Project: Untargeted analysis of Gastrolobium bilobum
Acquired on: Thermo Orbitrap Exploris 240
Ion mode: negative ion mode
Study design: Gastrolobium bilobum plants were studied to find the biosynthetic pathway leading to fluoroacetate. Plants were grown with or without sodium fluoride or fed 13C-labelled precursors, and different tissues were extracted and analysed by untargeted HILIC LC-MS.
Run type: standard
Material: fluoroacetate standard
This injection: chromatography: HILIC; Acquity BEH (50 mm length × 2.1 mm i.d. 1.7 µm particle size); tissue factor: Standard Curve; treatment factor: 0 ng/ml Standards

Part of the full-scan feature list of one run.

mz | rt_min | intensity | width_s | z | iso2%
464.8787 | 2.39 | 5.4e4 | 4 | - | -
100.9050 | 2.40 | 6.3e4 | 1 | - | -
318.8740 | 2.40 | 3.2e4 | 1 | - | -
68.9958 | 2.40 | 6.8e4 | 1 | - | -
102.9021 | 2.40 | 3.7e4 | 4 | - | -
110.9339 | 2.40 | 3.4e4 | 3 | - | -
226.8011 | 2.40 | 4.8e4 | 5 | - | -
128.8781 | 2.40 | 3.7e4 | 3 | - | -
144.9433 | 2.40 | 2.7e4 | 1 | - | -
80.0016 | 2.41 | 5.0e4 | 9 | - | -
542.8215 | 2.41 | 4.3e4 | 3 | - | -
68.9959 | 2.41 | 7.6e4 | 2 | - | -
332.9221 | 2.41 | 2.6e4 | 1 | - | -
102.9568 | 2.41 | 4.9e4 | 3 | - | -
119.9470 | 2.41 | 3.8e4 | 5 | - | -
327.9066 | 2.41 | 2.8e4 | 4 | - | -
177.0921 | 2.42 | 2.6e4 | 2 | - | -
155.8742 | 2.42 | 1.0e5 | 6 | - | -
96.9696 | 2.42 | 4.9e4 | 12 | - | -
452.9225 | 2.42 | 3.9e4 | 4 | - | -
191.9320 | 2.42 | 3.2e4 | 2 | - | -
178.8152 | 2.42 | 3.1e4 | 3 | - | -
57.9757 | 2.42 | 2.6e4 | 1 | - | -
316.9479 | 2.43 | 1.2e5 | 5 | - | -
367.9065 | 2.43 | 4.1e4 | 5 | - | -
110.9339 | 2.43 | 3.9e4 | 5 | - | -
346.9786 | 2.43 | 3.3e4 | 1 | - | -
112.0152 | 2.43 | 2.7e4 | 1 | - | -
384.9354 | 2.43 | 6.1e4 | 4 | - | -
261.9139 | 2.43 | 4.6e4 | 1 | - | -
149.9369 | 2.43 | 3.5e4 | 3 | - | -
193.9268 | 2.43 | 6.1e4 | 2 | - | -
227.0605 | 2.43 | 5.2e4 | 3 | - | -
190.8425 | 2.43 | 3.4e4 | 6 | - | -
248.9605 | 2.43 | 2.3e5 | 5 | - | -
248.8872 | 2.43 | 5.4e4 | 5 | - | -
121.0394 | 2.43 | 2.8e4 | 2 | - | -
394.8908 | 2.44 | 2.9e5 | 5 | - | -
180.9730 | 2.44 | 1.6e5 | 6 | - | -
68.9959 | 2.44 | 7.8e4 | 2 | - | -
64.9458 | 2.44 | 2.5e4 | 1 | - | -
236.7588 | 2.44 | 4.7e4 | 4 | - | -
88.0040 | 2.44 | 4.0e4 | 2 | - | -
114.9899 | 2.44 | 3.0e4 | 2 | - | -
138.8602 | 2.44 | 1.0e5 | 6 | - | -
310.9309 | 2.44 | 8.8e4 | 4 | - | -
384.8619 | 2.44 | 5.0e4 | 5 | - | -
194.9886 | 2.44 | 3.8e4 | 5 | - | -
238.8701 | 2.44 | 3.2e4 | 2 | - | -
395.8933 | 2.44 | 3.1e4 | 4 | - | -
349.8675 | 2.44 | 3.0e4 | 1 | - | -
346.9786 | 2.44 | 2.6e4 | 1 | - | -
230.7663 | 2.45 | 8.5e4 | 5 | - | -
157.8719 | 2.45 | 6.7e4 | 6 | - | -
100.9050 | 2.45 | 6.6e4 | 3 | - | -
325.9064 | 2.45 | 5.2e4 | 2 | - | -
210.8841 | 2.45 | 4.8e4 | 7 | - | -
410.8647 | 2.45 | 4.4e4 | 5 | - | -
168.9894 | 2.45 | 3.3e4 | 8 | - | -
189.9315 | 2.45 | 1.7e5 | 3 | - | -
257.9190 | 2.45 | 7.6e4 | 3 | - | -
145.9417 | 2.45 | 5.5e4 | 2 | - | -
393.8938 | 2.45 | 4.9e4 | 4 | - | -
385.8443 | 2.45 | 4.0e4 | 2 | - | -
362.9406 | 2.45 | 3.4e4 | 1 | - | -
101.9809 | 2.45 | 3.0e4 | 2 | - | -
163.0248 | 2.45 | 3.5e4 | 2 | - | -
146.9623 | 2.45 | 3.0e4 | 1 | - | -
187.8888 | 2.45 | 2.9e4 | 2 | - | -
247.9600 | 2.45 | 6.5e4 | 5 | - | -
100.9049 | 2.45 | 6.0e4 | 1 | - | -
224.8034 | 2.45 | 5.3e4 | 8 | - | -
256.9205 | 2.45 | 3.0e4 | 4 | - | -
197.9632 | 2.46 | 2.6e5 | 6 | - | -
340.8358 | 2.46 | 4.7e4 | 5 | - | -
82.9719 | 2.46 | 4.3e4 | 3 | - | -
178.8153 | 2.46 | 3.7e4 | 2 | - | -
403.8489 | 2.46 | 2.5e4 | 1 | - | -
234.7614 | 2.46 | 1.2e5 | 6 | - | -
462.8784 | 2.46 | 8.3e4 | 4 | - | -
316.8746 | 2.46 | 6.2e4 | 3 | - | -
471.8364 | 2.46 | 4.8e4 | 1 | - | -
542.8216 | 2.46 | 4.5e4 | 1 | - | -
342.8771 | 2.46 | 4.5e4 | 5 | - | -
337.8616 | 2.46 | 3.4e4 | 2 | - | -
264.9344 | 2.46 | 3.3e4 | 1 | - | -
232.7639 | 2.46 | 1.5e5 | 5 | - | -
378.9183 | 2.46 | 5.5e4 | 2 | - | -
540.8215 | 2.46 | 5.4e4 | 5 | - | -
332.8697 | 2.46 | 4.2e4 | 1 | - | -
82.0285 | 2.46 | 3.3e4 | 1 | - | -
242.9436 | 2.46 | 1.4e5 | 4 | - | -
335.8621 | 2.46 | 5.5e4 | 4 | - | -
79.0176 | 2.46 | 4.7e4 | 6 | - | -
530.8659 | 2.46 | 3.4e4 | 3 | - | -
404.8464 | 2.47 | 7.5e4 | 2 | - | -
320.8866 | 2.47 | 7.0e4 | 4 | - | -
388.8739 | 2.47 | 6.3e4 | 3 | - | -
472.8337 | 2.47 | 1.1e5 | 4 | 1 | -
456.8614 | 2.47 | 5.6e4 | 3 | - | -
408.8233 | 2.47 | 4.8e4 | 4 | - | -
376.8123 | 2.47 | 3.9e4 | 3 | - | -
386.8413 | 2.47 | 1.4e5 | 3 | 1 | -
68.9959 | 2.47 | 9.1e4 | 1 | - | -
346.9785 | 2.47 | 3.5e4 | 1 | - | -
121.0394 | 2.47 | 3.7e4 | 2 | - | -
168.9895 | 2.47 | 3.1e4 | 1 | - | -
203.0753 | 2.47 | 2.6e4 | 2 | - | -
440.8838 | 2.48 | 1.0e5 | 1 | - | -
362.9409 | 2.48 | 8.5e4 | 1 | - | -
275.9062 | 2.48 | 3.8e4 | 5 | - | -
508.8712 | 2.48 | 3.4e4 | 1 | - | -
210.8978 | 2.48 | 3.1e4 | 2 | - | -
294.9534 | 2.48 | 1.7e5 | 1 | 1 | -
102.9021 | 2.48 | 4.0e4 | 1 | - | -
147.0187 | 2.48 | 2.4e4 | 3 | - | -
308.9052 | 2.48 | 4.8e4 | 1 | - | -
450.8391 | 2.48 | 4.2e4 | 1 | - | -
322.8998 | 2.48 | 4.0e4 | 1 | - | -
388.9376 | 2.48 | 3.7e4 | 1 | - | -
160.0377 | 2.48 | 3.4e4 | 5 | - | -
476.9210 | 2.48 | 2.7e4 | 1 | - | -
340.9463 | 2.48 | 1.6e5 | 1 | 1 | 21
130.9836 | 2.48 | 1.2e5 | 2 | - | -
408.9338 | 2.48 | 1.1e5 | 1 | - | -
372.8963 | 2.48 | 1.0e5 | 2 | - | -
288.9365 | 2.48 | 9.7e4 | 1 | - | -
285.9084 | 2.48 | 8.7e4 | 1 | - | -
243.9562 | 2.48 | 7.5e4 | 1 | - | -
262.9302 | 2.48 | 5.3e4 | 1 | - | -
178.9043 | 2.48 | 4.7e4 | 2 | - | -
265.8510 | 2.48 | 4.5e4 | 2 | - | -
192.8904 | 2.48 | 4.2e4 | 3 | - | -
486.8769 | 2.48 | 3.9e4 | 1 | - | -
322.9414 | 2.48 | 3.8e4 | 1 | - | -
293.8831 | 2.48 | 3.6e4 | 1 | - | -
182.8967 | 2.49 | 2.0e5 | 2 | - | -
354.8911 | 2.49 | 1.4e5 | 1 | 1 | -
153.9000 | 2.49 | 1.0e5 | 1 | - | -
386.9395 | 2.49 | 9.4e4 | 1 | - | -
225.8973 | 2.49 | 9.2e4 | 3 | - | -
188.8877 | 2.49 | 5.4e4 | 2 | - | -
227.8943 | 2.49 | 4.4e4 | 2 | - | -
374.8960 | 2.49 | 4.3e4 | 1 | - | -
311.8701 | 2.49 | 4.2e4 | 1 | - | -
306.9386 | 2.49 | 3.9e4 | 1 | - | -
454.9265 | 2.49 | 3.7e4 | 1 | - | -
207.9186 | 2.49 | 2.9e5 | 1 | - | -
136.9098 | 2.49 | 2.0e5 | 2 | - | -
321.8991 | 2.49 | 1.9e5 | 1 | - | -
418.8896 | 2.49 | 1.2e5 | 1 | 1 | 46
303.9120 | 2.49 | 9.9e4 | 1 | - | -
246.9598 | 2.49 | 6.7e4 | 1 | - | -
297.8784 | 2.49 | 6.5e4 | 1 | - | -
96.0203 | 2.49 | 4.9e4 | 2 | - | -
323.8971 | 2.49 | 4.7e4 | 1 | - | -
382.9344 | 2.49 | 3.5e4 | 1 | - | -
316.8010 | 2.49 | 3.4e4 | 1 | - | -
155.8971 | 2.49 | 3.4e4 | 1 | - | -
114.9894 | 2.49 | 2.6e4 | 1 | - | -
326.8301 | 2.49 | 1.2e5 | 1 | - | -
190.8884 | 2.49 | 1.0e5 | 4 | - | -
175.9687 | 2.49 | 7.7e4 | 1 | - | -
275.8797 | 2.49 | 7.0e4 | 3 | - | -
160.8927 | 2.49 | 4.4e4 | 3 | - | -
215.8686 | 2.49 | 3.2e4 | 1 | - | -
239.9031 | 2.49 | 5.7e4 | 1 | - | -
328.8275 | 2.49 | 4.1e4 | 2 | - | -
195.8946 | 2.49 | 4.1e4 | 1 | - | -
186.8881 | 2.49 | 3.9e4 | 2 | - | -
334.8638 | 2.49 | 3.5e4 | 1 | - | -
161.8941 | 2.49 | 3.0e4 | 2 | - | -
161.8846 | 2.50 | 6.8e4 | 4 | - | -
325.8623 | 2.50 | 5.4e4 | 2 | - | -
216.8769 | 2.50 | 4.8e4 | 2 | - | -
300.9098 | 2.50 | 4.4e4 | 2 | - | -
229.8741 | 2.50 | 4.3e4 | 4 | - | -
234.8720 | 2.50 | 3.5e4 | 3 | - | -
219.8455 | 2.50 | 3.2e4 | 1 | - | -
164.8955 | 2.50 | 2.6e4 | 1 | - | -
159.8868 | 2.50 | 9.8e4 | 5 | - | -
218.9653 | 2.50 | 8.2e4 | 2 | - | -
314.8645 | 2.50 | 6.9e4 | 1 | - | -
239.8713 | 2.50 | 3.5e4 | 2 | - | -
498.7895 | 2.50 | 3.4e4 | 1 | - | -
346.9027 | 2.50 | 3.2e4 | 1 | - | -
156.8949 | 2.50 | 3.2e4 | 2 | - | -
172.8303 | 2.50 | 2.9e4 | 1 | - | -
280.9128 | 2.50 | 2.9e4 | 1 | - | -
352.8590 | 2.50 | 2.8e4 | 1 | - | -
216.9095 | 2.50 | 1.7e5 | 1 | - | -
210.9404 | 2.50 | 9.2e4 | 1 | - | -
317.8291 | 2.50 | 8.4e4 | 0 | - | -
187.9418 | 2.50 | 7.7e4 | 2 | - | -
284.8842 | 2.50 | 6.9e4 | 1 | - | -
98.9558 | 2.50 | 5.9e4 | 1 | - | -
240.8707 | 2.50 | 5.0e4 | 3 | - | -
170.8333 | 2.50 | 4.9e4 | 2 | - | -
315.8334 | 2.50 | 4.3e4 | 1 | - | -
200.9865 | 2.50 | 3.9e4 | 1 | - | -
147.0186 | 2.50 | 3.0e4 | 2 | - | -
452.7958 | 2.50 | 2.5e4 | 1 | - | -
196.8848 | 2.50 | 1.4e5 | 2 | - | -
164.8362 | 2.50 | 1.2e5 | 2 | - | -
262.9024 | 2.50 | 8.8e4 | 1 | - | -
164.9350 | 2.50 | 7.8e4 | 1 | - | -
162.8934 | 2.50 | 6.4e4 | 4 | - | -
232.9321 | 2.50 | 6.2e4 | 2 | - | -
294.8523 | 2.50 | 5.4e4 | 1 | - | -
278.9156 | 2.50 | 4.9e4 | 1 | - | -
384.8092 | 2.50 | 4.8e4 | 1 | - | -
238.8702 | 2.50 | 4.2e4 | 3 | - | -
80.0016 | 2.50 | 4.1e4 | 2 | - | -
220.9624 | 2.50 | 3.5e4 | 2 | - | -
186.9295 | 2.50 | 3.4e4 | 2 | - | -
314.8761 | 2.50 | 3.3e4 | 1 | - | -
306.8665 | 2.50 | 3.3e4 | 1 | - | -
229.9372 | 2.50 | 2.8e4 | 3 | - | -
199.0068 | 2.50 | 2.5e4 | 1 | - | -
162.8391 | 2.50 | 2.8e5 | 4 | - | -
184.8897 | 2.50 | 4.5e4 | 2 | - | -
267.8481 | 2.50 | 3.7e4 | 2 | - | -
232.9224 | 2.51 | 1.4e5 | 2 | - | -
310.8650 | 2.51 | 9.7e4 | 2 | - | -
264.8724 | 2.51 | 8.9e4 | 3 | - | -
191.8551 | 2.51 | 7.8e4 | 1 | - | -
378.8527 | 2.51 | 6.4e4 | 2 | - | -
346.9782 | 2.51 | 5.4e4 | 3 | - | -
270.8286 | 2.51 | 4.8e4 | 1 | - | -
164.9475 | 2.51 | 4.8e4 | 2 | - | -
332.8597 | 2.51 | 4.3e4 | 3 | - | -
335.8911 | 2.51 | 3.5e4 | 5 | - | -
168.9895 | 2.51 | 2.8e4 | 2 | - | -
227.0545 | 2.51 | 5.7e4 | 4 | - | -
226.9180 | 2.51 | 3.2e4 | 1 | - | -
410.8026 | 2.51 | 3.0e4 | 1 | - | -
214.8799 | 2.51 | 1.4e5 | 2 | - | -
68.9957 | 2.51 | 6.3e4 | 1 | - | -
342.8150 | 2.51 | 3.8e4 | 2 | - | -
418.8893 | 2.51 | 3.6e4 | 3 | - | -
277.8763 | 2.51 | 3.4e4 | 2 | - | -
155.8970 | 2.52 | 4.5e4 | 5 | - | -
197.8840 | 2.52 | 3.1e4 | 2 | - | -
203.0737 | 2.52 | 2.8e4 | 4 | - | -
305.9101 | 2.52 | 8.5e4 | 4 | - | -
100.9050 | 2.52 | 7.4e4 | 1 | - | -
182.9794 | 2.52 | 7.3e4 | 1 | - | -
191.9284 | 2.52 | 3.1e4 | 1 | - | -
64.9458 | 2.52 | 2.8e4 | 2 | - | -
302.9135 | 2.53 | 3.8e4 | 4 | - | -
120.0316 | 2.53 | 1.7e5 | 2 | - | -
161.0456 | 2.53 | 4.5e4 | 2 | - | -
408.8233 | 2.53 | 4.2e4 | 3 | - | -
227.9671 | 2.53 | 4.1e4 | 3 | - | -
289.9490 | 2.53 | 4.0e4 | 2 | - | -
135.0425 | 2.53 | 3.9e4 | 3 | - | -
373.8986 | 2.53 | 2.6e4 | 2 | - | -
362.9412 | 2.53 | 2.5e4 | 1 | - | -
248.8999 | 2.53 | 3.7e4 | 2 | - | -
296.8773 | 2.53 | 6.8e4 | 4 | - | -
195.8946 | 2.53 | 6.0e4 | 6 | - | -
502.8550 | 2.53 | 4.2e4 | 1 | - | -
210.8977 | 2.53 | 3.2e4 | 4 | - | -
88.0040 | 2.53 | 2.4e4 | 1 | - | -
294.8801 | 2.54 | 1.2e5 | 5 | - | -
356.9240 | 2.54 | 4.6e4 | 2 | - | -
175.9597 | 2.54 | 4.3e4 | 1 | - | -
110.9338 | 2.54 | 3.6e4 | 6 | - | -
100.9050 | 2.54 | 7.5e4 | 1 | - | -
236.7591 | 2.54 | 4.8e4 | 2 | - | -
210.8841 | 2.54 | 4.4e4 | 7 | - | -
175.9687 | 2.54 | 3.8e4 | 2 | - | -
186.8879 | 2.54 | 3.1e4 | 4 | - | -
153.9000 | 2.54 | 1.2e5 | 8 | - | -
182.9778 | 2.54 | 7.9e4 | 10 | - | -
247.9600 | 2.54 | 4.7e4 | 3 | - | -
326.8417 | 2.54 | 3.1e4 | 2 | - | -
178.8152 | 2.54 | 2.7e4 | 2 | - | -
294.9535 | 2.55 | 8.2e4 | 1 | - | -
248.9604 | 2.55 | 4.3e4 | 2 | - | -
388.8412 | 2.55 | 4.0e4 | 3 | - | -
194.9243 | 2.55 | 3.2e4 | 2 | - | -
404.8463 | 2.55 | 1.0e5 | 2 | - | -
394.8908 | 2.55 | 9.1e4 | 3 | - | -
230.7664 | 2.55 | 8.6e4 | 5 | - | -
384.8462 | 2.55 | 4.7e4 | 2 | - | -
318.7983 | 2.55 | 3.5e4 | 1 | - | -
326.9034 | 2.55 | 2.0e5 | 5 | - | -
340.8358 | 2.55 | 8.4e4 | 4 | - | -
540.8203 | 2.55 | 3.4e4 | 1 | - | -
386.8413 | 2.55 | 2.7e5 | 6 | 1 | -
472.8338 | 2.56 | 1.1e5 | 2 | - | -
108.9356 | 2.56 | 6.6e4 | 8 | - | -
476.7758 | 2.56 | 3.9e4 | 3 | - | -
482.7892 | 2.56 | 3.2e4 | 4 | - | -
203.0740 | 2.56 | 3.3e4 | 3 | - | -
144.8944 | 2.56 | 6.5e4 | 3 | - | -
376.8124 | 2.56 | 5.9e4 | 3 | - | -
164.9285 | 2.56 | 3.9e4 | 1 | - | -
199.0068 | 2.56 | 2.8e4 | 2 | - | -
327.8314 | 2.57 | 2.7e4 | 2 | - | -
68.9960 | 2.57 | 7.7e4 | 2 | - | -
178.9043 | 2.57 | 6.7e4 | 16 | - | -
168.8755 | 2.57 | 5.4e4 | 6 | - | -
161.0456 | 2.57 | 4.5e4 | 21 | - | -
240.8710 | 2.57 | 3.7e4 | 1 | - | -
226.9180 | 2.57 | 2.9e4 | 3 | - | -
289.9379 | 2.57 | 3.6e4 | 7 | - | -
126.8810 | 2.57 | 1.7e5 | 15 | - | -
234.8323 | 2.57 | 3.5e4 | 2 | - | -
98.9068 | 2.58 | 2.1e5 | 22 | - | -
182.9779 | 2.58 | 7.8e4 | 3 | - | -
90.9845 | 2.58 | 3.7e4 | 9 | - | -
100.9049 | 2.58 | 7.3e4 | 3 | - | -
212.8818 | 2.58 | 3.2e4 | 1 | - | -
324.8803 | 2.58 | 3.1e4 | 2 | - | -
68.9959 | 2.58 | 7.0e4 | 2 | - | -
356.9238 | 2.58 | 5.6e4 | 7 | - | -
80.0016 | 2.58 | 4.4e4 | 3 | - | -
112.9993 | 2.59 | 3.8e4 | 4 | - | -
203.0746 | 2.59 | 3.1e4 | 3 | - | -
134.9146 | 2.59 | 2.9e4 | 2 | - | -
96.9601 | 2.59 | 4.0e4 | 2 | - | -
288.9365 | 2.59 | 1.6e5 | 6 | - | -
205.9233 | 2.59 | 5.2e4 | 5 | - | -
91.0248 | 2.59 | 5.1e4 | 1 | - | -
159.8938 | 2.59 | 4.4e4 | 10 | - | -
418.8939 | 2.60 | 4.0e4 | 5 | - | -
486.8810 | 2.60 | 3.2e4 | 2 | - | -
134.0472 | 2.60 | 4.2e4 | 14 | - | -
335.8912 | 2.60 | 2.5e4 | 1 | - | -
229.8742 | 2.60 | 4.4e4 | 10 | - | -
170.8334 | 2.60 | 3.1e4 | 3 | - | -
189.8890 | 2.60 | 3.0e4 | 1 | - | -
100.9050 | 2.60 | 8.6e4 | 1 | - | -
312.8542 | 2.60 | 3.7e4 | 3 | - | -
248.9606 | 2.61 | 3.4e4 | 3 | - | -
467.8179 | 2.61 | 2.6e4 | 1 | - | -
126.9051 | 2.61 | 4.4e4 | 2 | - | -
207.9312 | 2.61 | 2.6e4 | 1 | - | -
120.0316 | 2.61 | 1.7e5 | 1 | - | -
191.9284 | 2.61 | 3.2e4 | 3 | - | -
327.8316 | 2.61 | 3.1e4 | 2 | - | -
210.8975 | 2.61 | 2.7e4 | 2 | - | -
316.8013 | 2.61 | 9.5e4 | 6 | - | -
68.9958 | 2.61 | 6.7e4 | 1 | - | -
180.8944 | 2.61 | 3.4e4 | 3 | - | -
194.9887 | 2.61 | 2.4e4 | 1 | - | -
142.8966 | 2.62 | 8.1e4 | 20 | - | -
182.9773 | 2.62 | 7.3e4 | 3 | - | -
307.8560 | 2.62 | 5.6e4 | 4 | - | -
155.8971 | 2.62 | 4.5e4 | 4 | - | -
192.9331 | 2.62 | 3.4e4 | 1 | - | -
100.9050 | 2.62 | 8.7e4 | 2 | - | -
82.9719 | 2.62 | 3.4e4 | 5 | - | -
164.8955 | 2.62 | 2.6e4 | 1 | - | -
310.8577 | 2.62 | 7.1e4 | 10 | - | -
534.8041 | 2.62 | 9.4e4 | 17 | - | -
346.9783 | 2.62 | 4.3e4 | 7 | - | -
580.8015 | 2.62 | 4.2e4 | 8 | - | -
82.0285 | 2.62 | 2.6e4 | 2 | - | -
96.0204 | 2.62 | 3.9e4 | 2 | - | -
145.0393 | 2.62 | 2.5e4 | 1 | - | -
450.8442 | 2.63 | 2.0e5 | 12 | - | -
586.8187 | 2.63 | 5.1e4 | 2 | - | -
362.8747 | 2.63 | 3.7e4 | 2 | - | -
539.7941 | 2.63 | 3.6e4 | 2 | - | -
524.8490 | 2.63 | 3.0e4 | 1 | - | -
226.9277 | 2.63 | 2.7e4 | 1 | - | -
207.9312 | 2.63 | 3.4e4 | 1 | - | -
322.8879 | 2.63 | 3.2e4 | 4 | - | -
178.9490 | 2.63 | 9.7e4 | 8 | - | -
502.8584 | 2.63 | 8.5e4 | 6 | - | -
182.9991 | 2.63 | 8.1e4 | 16 | - | -
318.8909 | 2.63 | 6.4e4 | 6 | - | -
189.8890 | 2.63 | 4.3e4 | 3 | - | -
68.9960 | 2.64 | 8.9e4 | 4 | - | -
80.0016 | 2.64 | 5.1e4 | 4 | - | -
271.1663 | 2.64 | 2.6e4 | 3 | - | -
434.8711 | 2.64 | 1.3e5 | 8 | - | -
227.0607 | 2.64 | 5.3e4 | 2 | - | -
102.9021 | 2.64 | 3.9e4 | 11 | - | -
112.0153 | 2.64 | 2.8e4 | 3 | - | -
440.8872 | 2.64 | 8.7e4 | 12 | - | -
156.8948 | 2.64 | 3.6e4 | 9 | - | -
372.9016 | 2.65 | 1.9e5 | 10 | - | -
175.9595 | 2.65 | 1.2e5 | 12 | - | -
146.9613 | 2.65 | 1.3e5 | 10 | - | -
518.8314 | 2.65 | 1.2e5 | 12 | - | -
570.8459 | 2.65 | 4.3e4 | 10 | - | -
210.8841 | 2.65 | 3.8e4 | 6 | - | -
321.8889 | 2.66 | 5.2e4 | 12 | - | -
227.0541 | 2.66 | 5.2e4 | 2 | - | -
234.8323 | 2.66 | 3.2e4 | 4 | - | -
160.9762 | 2.66 | 3.2e4 | 2 | - | -
192.9331 | 2.66 | 2.8e4 | 2 | - | -
203.0744 | 2.66 | 3.7e4 | 3 | - | -
186.8880 | 2.66 | 2.9e4 | 1 | - | -
318.9798 | 2.66 | 5.0e4 | 4 | - | -
226.8013 | 2.66 | 4.0e4 | 2 | - | -
